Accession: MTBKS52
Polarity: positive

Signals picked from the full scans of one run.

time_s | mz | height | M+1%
843 | 284.914 | 1.8e1 | -
844 | 113.016 | 3.7e1 | -
844 | 182.965 | 4.0e1 | -
845 | 142.991 | 2.4e1 | -
845 | 485.114 | 3.0e1 | -
845 | 158.966 | 2.6e1 | -
845 | 486.115 | 1.6e1 | -
846 | 337.278 | 3.5e1 | -
846 | 145.958 | 2.8e1 | -
846 | 263.235 | 2.5e1 | -
846 | 487.351 | 2.3e1 | -
846 | 355.287 | 2.1e1 | -
846 | 186.983 | 3.8e1 | -
847 | 487.362 | 1.8e1 | -
849 | 399.316 | 1.9e1 | -
849 | 457.238 | 1.6e1 | -
850 | 452.395 | 1.6e1 | -
851 | 374.306 | 3.7e1 | -
851 | 336.162 | 3.5e1 | -
851 | 332.150 | 3.4e1 | -
851 | 417.240 | 2.9e1 | -
851 | 457.230 | 1.6e1 | -
851 | 433.084 | 1.5e1 | -
852 | 243.885 | 3.5e1 | -
854 | 158.965 | 2.4e1 | -
854 | 142.997 | 1.5e1 | -
855 | 165.989 | 2.5e1 | -
855 | 154.982 | 2.1e1 | -
855 | 245.886 | 2.0e1 | -
855 | 284.910 | 1.8e1 | -
855 | 140.997 | 5.0e1 | -
855 | 241.885 | 3.4e1 | -
856 | 142.993 | 2.5e1 | -
856 | 417.234 | 1.7e1 | -
857 | 633.425 | 2.2e1 | -
857 | 145.957 | 2.8e1 | -
857 | 245.880 | 2.0e1 | -
858 | 284.914 | 1.5e1 | -
858 | 633.415 | 4.5e1 | 39
858 | 186.985 | 4.3e1 | -
859 | 141.985 | 4.9e1 | -
859 | 182.969 | 4.8e1 | -
859 | 243.886 | 3.6e1 | -
859 | 615.410 | 2.4e1 | -
859 | 115.964 | 2.3e1 | -
859 | 352.321 | 1.7e1 | -
859 | 575.408 | 1.6e1 | -
860 | 263.241 | 2.3e1 | -
860 | 101.072 | 2.3e1 | -
860 | 355.283 | 2.6e1 | -
860 | 600.423 | 1.6e1 | -
861 | 616.416 | 2.8e1 | -
862 | 141.960 | 6.2e1 | -
862 | 538.194 | 1.9e1 | -
862 | 540.437 | 1.5e1 | -
863 | 154.990 | 1.5e1 | -
864 | 536.192 | 3.7e1 | -
864 | 614.223 | 1.5e1 | -
864 | 241.890 | 3.3e1 | -
864 | 579.200 | 1.6e1 | -
866 | 182.970 | 4.9e1 | -
866 | 142.990 | 2.2e1 | -
866 | 284.911 | 1.7e1 | -
866 | 639.121 | 4.4e1 | 39
866 | 543.190 | 2.3e1 | -
866 | 947.515 | 2.0e1 | -
866 | 355.284 | 1.6e1 | -
867 | 269.096 | 7.0e1 | -
867 | 165.992 | 2.6e1 | -
867 | 510.230 | 2.0e1 | -
867 | 271.595 | 2.0e1 | -
867 | 140.997 | 3.9e1 | -
867 | 115.968 | 2.3e1 | -
867 | 611.213 | 2.0e1 | -
867 | 289.607 | 1.7e1 | -
868 | 484.279 | 2.7e1 | -
868 | 484.274 | 2.5e1 | -
868 | 142.996 | 2.2e1 | -
868 | 948.539 | 2.0e1 | -
868 | 272.094 | 2.0e1 | -
868 | 443.325 | 1.8e1 | -
868 | 268.602 | 1.6e1 | -
869 | 1021.470 | 6.1e1 | -
869 | 527.244 | 2.6e1 | -
869 | 480.453 | 1.6e1 | -
869 | 493.220 | 1.5e1 | -
870 | 101.071 | 2.6e1 | -
870 | 501.223 | 2.5e1 | -
870 | 337.275 | 1.5e1 | -
870 | 607.180 | 2.0e1 | -
871 | 115.965 | 3.0e1 | -
871 | 502.724 | 2.4e1 | -
871 | 539.690 | 2.3e1 | -
871 | 512.229 | 2.2e1 | -
871 | 613.217 | 2.0e1 | -
871 | 352.317 | 1.8e1 | -
871 | 510.728 | 1.6e1 | -
871 | 158.962 | 1.8e1 | -
871 | 284.912 | 1.7e1 | -
872 | 467.266 | 6.4e1 | -
